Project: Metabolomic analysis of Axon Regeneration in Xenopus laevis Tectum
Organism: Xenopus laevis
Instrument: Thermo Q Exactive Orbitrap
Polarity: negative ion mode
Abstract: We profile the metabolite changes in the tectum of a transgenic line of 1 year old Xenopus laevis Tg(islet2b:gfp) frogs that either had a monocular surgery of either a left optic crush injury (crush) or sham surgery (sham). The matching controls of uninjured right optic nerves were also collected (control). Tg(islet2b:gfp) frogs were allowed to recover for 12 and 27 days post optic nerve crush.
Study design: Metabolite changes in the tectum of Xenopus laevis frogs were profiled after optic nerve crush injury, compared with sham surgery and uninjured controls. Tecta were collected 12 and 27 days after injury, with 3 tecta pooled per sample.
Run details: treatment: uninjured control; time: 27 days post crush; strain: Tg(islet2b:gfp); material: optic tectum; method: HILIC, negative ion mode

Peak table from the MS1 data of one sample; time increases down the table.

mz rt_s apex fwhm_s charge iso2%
169.8734 258 6.0e4 8 - -
181.8368 258 5.5e4 7 - -
206.8400 258 5.4e4 4 - -
209.0615 258 5.1e4 13 - -
182.8962 258 4.8e4 8 - -
159.8594 258 4.7e4 6 - -
495.7302 258 4.4e4 10 - -
162.8348 258 4.2e4 7 - -
174.9555 258 3.9e4 13 - -
217.8654 258 3.8e4 8 - -
253.8272 258 3.5e4 6 - -
171.8704 258 3.4e4 12 - -
231.9317 258 3.0e4 13 - -
165.8434 258 2.9e4 5 - -
126.8800 258 2.9e4 6 - -
258.8193 258 2.7e4 7 - -
225.8465 258 2.4e4 7 - -
265.8514 258 2.3e4 7 - -
229.8842 258 1.9e4 9 - -
220.8142 258 1.8e4 7 - -
110.9990 258 1.5e4 10 - -
218.8171 258 1.4e4 10 - -
70.9448 258 1.2e4 6 - -
137.0082 259 8.4e4 4 - -
92.9269 259 7.8e4 4 - -
180.9726 259 7.7e4 7 - -
162.8357 259 6.9e4 10 - -
217.8600 259 6.4e4 6 - -
102.9557 259 6.0e4 5 - -
208.8370 259 5.9e4 5 - -
248.9607 259 4.8e4 7 - -
162.8419 259 4.7e4 5 - -
179.8399 259 4.1e4 7 - -
94.9240 259 3.8e4 5 - -
172.0823 259 3.8e4 6 - -
125.8721 259 3.6e4 6 - -
503.7179 259 3.1e4 6 - -
127.8692 259 2.8e4 6 - -
108.9009 259 2.8e4 16 - -
256.8223 259 2.8e4 14 - -
183.8341 259 2.3e4 6 - -
384.1610 259 2.1e4 17 - -
87.7193 259 2.1e4 5 - -
178.0394 259 2.0e4 5 - -
184.8860 259 2.0e4 6 - -
87.7212 259 2.0e4 6 - -
118.9298 259 1.9e4 17 - -
94.9894 259 1.9e4 8 - -
273.8277 259 1.9e4 9 - -
261.8133 259 1.8e4 6 - -
251.1152 259 1.8e4 7 - -
168.8748 259 1.6e4 9 - -
325.1847 259 1.4e4 25 - -
87.7205 259 1.3e4 9 - -
72.9419 259 1.3e4 9 - -
135.9121 259 1.2e4 6 - -
75.0075 259 1.1e4 20 - -
368.0843 259 8.6e3 9 - -
87.7195 259 7.5e3 26 - -
87.7230 260 1.7e4 6 - -
87.7220 260 1.3e4 5 - -
184.0742 261 7.8e4 7 - -
789.5079 261 3.5e4 8 - -
197.8371 261 2.7e4 6 - -
181.8994 261 2.3e4 8 - -
87.7242 261 1.8e4 5 - -
635.8237 261 1.3e4 8 - -
172.1477 261 1.3e4 10 - -
87.7261 261 1.3e4 8 - -
195.1064 261 1.2e4 5 - -
568.2688 263 3.9e4 23 1 -
789.5388 263 1.2e4 3 - -
159.9936 263 1.1e4 3 - -
635.8369 263 7.4e3 6 - -
195.7970 267 7.8e3 12 - -
173.0845 268 8.2e4 4 - -
259.8166 268 7.8e4 4 - -
177.8442 268 4.7e4 4 - -
125.8992 268 4.6e4 4 - -
125.8982 268 4.0e4 4 - -
221.8004 268 3.3e4 4 - -
223.8493 268 3.2e4 4 - -
161.8491 268 3.1e4 4 - -
156.0559 268 2.7e4 5 - -
257.0530 268 2.6e4 4 - -
87.7236 268 2.4e4 5 - -
215.1381 268 2.3e4 4 - -
223.7984 268 2.3e4 4 - -
789.5216 268 2.1e4 8 - -
186.0711 268 1.9e4 13 - -
305.9635 268 1.9e4 4 - -
87.7249 268 1.7e4 15 - -
164.8387 268 1.6e4 4 - -
162.9021 268 1.3e4 4 - -
87.7274 268 1.3e4 7 - -
395.1759 268 1.0e4 10 - -
182.9881 268 1.0e4 7 - -
208.9343 268 9.8e3 6 - -
277.1309 268 9.7e3 5 - -
195.8057 269 4.6e4 15 - -
424.2108 271 7.8e3 4 - -
194.1030 272 8.3e4 10 - -
594.3225 272 1.8e4 12 1 -
162.8344 272 1.7e4 10 - -
425.2046 272 9.7e3 6 - -
270.0654 272 9.2e3 17 - -
329.1530 272 8.2e3 10 - -
498.2802 272 7.8e3 8 - -
422.2304 272 6.6e3 7 - -
397.1729 272 4.9e3 7 - -
172.1005 272 4.9e3 8 - -
160.9535 272 4.6e3 6 - -
352.0730 274 4.6e4 6 - -
148.9514 274 1.3e4 7 - -
84.9894 274 8.0e3 9 - -
195.8066 275 3.8e4 6 - -
180.9887 275 5.0e3 15 - -
145.0498 275 4.7e3 15 - -
68.9944 276 4.5e4 10 - -
199.7996 276 2.8e4 6 - -
294.9825 276 1.3e4 62 - -
192.0509 276 5.4e3 15 - -
248.9734 276 4.8e3 9 - -
188.9711 276 4.4e3 6 - -
164.1016 276 4.1e3 6 - -
138.0187 276 4.1e3 8 - -
187.8605 277 6.4e4 9 - -
197.8123 277 6.1e4 10 - -
173.0844 277 5.5e4 6 - -
184.0740 277 4.9e4 9 - -
189.8575 277 3.9e4 7 - -
223.7984 277 3.1e4 9 - -
137.0082 277 2.5e4 9 - -
199.8101 277 2.3e4 7 - -
163.8462 277 2.2e4 4 - -
126.8800 277 2.1e4 12 - -
225.7956 277 2.0e4 10 - -
127.8963 277 1.9e4 10 - -
211.8305 277 1.9e4 5 - -
157.8622 277 1.5e4 8 - -
102.9557 277 1.4e4 10 - -
182.8994 277 1.1e4 6 - -
238.8582 277 1.1e4 8 - -
265.8511 277 1.0e4 6 - -
125.8720 277 1.0e4 10 - -
267.8482 277 8.4e3 8 - -
182.0220 277 6.5e3 13 - -
186.8830 277 6.3e3 17 - -
518.0747 277 5.9e3 14 - -
220.1000 277 5.2e3 8 - -
293.1762 277 4.7e3 23 - -
107.9846 277 4.6e3 6 - -
211.8056 277 4.3e3 8 - -
96.9589 277 3.8e3 8 - -
131.9893 277 3.5e3 9 - -
105.0182 278 6.6e4 10 - -
418.0812 278 2.0e4 14 - -
174.8642 278 1.4e4 9 - -
311.1690 278 7.9e3 20 - -
227.7936 278 7.8e3 6 - -
87.7281 278 7.5e3 3 - -
309.1018 278 7.3e3 7 - -
227.8942 278 6.7e3 21 - -
258.9849 278 6.5e3 23 - -
87.7274 278 6.1e3 12 - -
337.0814 278 5.0e3 9 - -
132.8694 279 6.5e3 12 - -
117.0186 280 7.2e3 8 - -
208.9876 281 4.3e3 5 - -
112.9824 286 8.6e3 24 - -
189.8577 287 8.2e4 4 - -
222.0802 287 7.8e4 4 1 31
437.6880 287 7.3e4 7 - -
177.8443 287 7.2e4 4 - -
415.6476 287 7.2e4 4 - -
221.8004 287 7.1e4 6 - -
501.7209 287 6.9e4 4 - -
236.0960 287 6.5e4 7 - -
165.8359 287 6.4e4 4 - -
155.8734 287 6.4e4 6 - -
189.9311 287 6.2e4 7 - -
179.8415 287 6.1e4 4 - -
194.1031 287 6.1e4 4 1 -
146.9378 287 5.8e4 6 - -
223.7986 287 5.8e4 7 - -
495.7301 287 5.8e4 4 - -
203.8441 287 5.4e4 4 - -
469.7130 287 5.3e4 4 - -
199.7997 287 5.2e4 4 - -
182.8962 287 5.1e4 8 - -
127.8964 287 5.0e4 4 - -
161.8492 287 4.6e4 4 - -
84.9500 287 4.6e4 18 - -
225.7958 287 4.4e4 4 - -
126.8800 287 4.3e4 7 - -
135.9701 287 4.2e4 4 - -
163.8463 287 4.0e4 4 - -
174.0452 287 4.0e4 4 - -
471.7100 287 4.0e4 4 - -
148.0065 287 3.8e4 6 - -
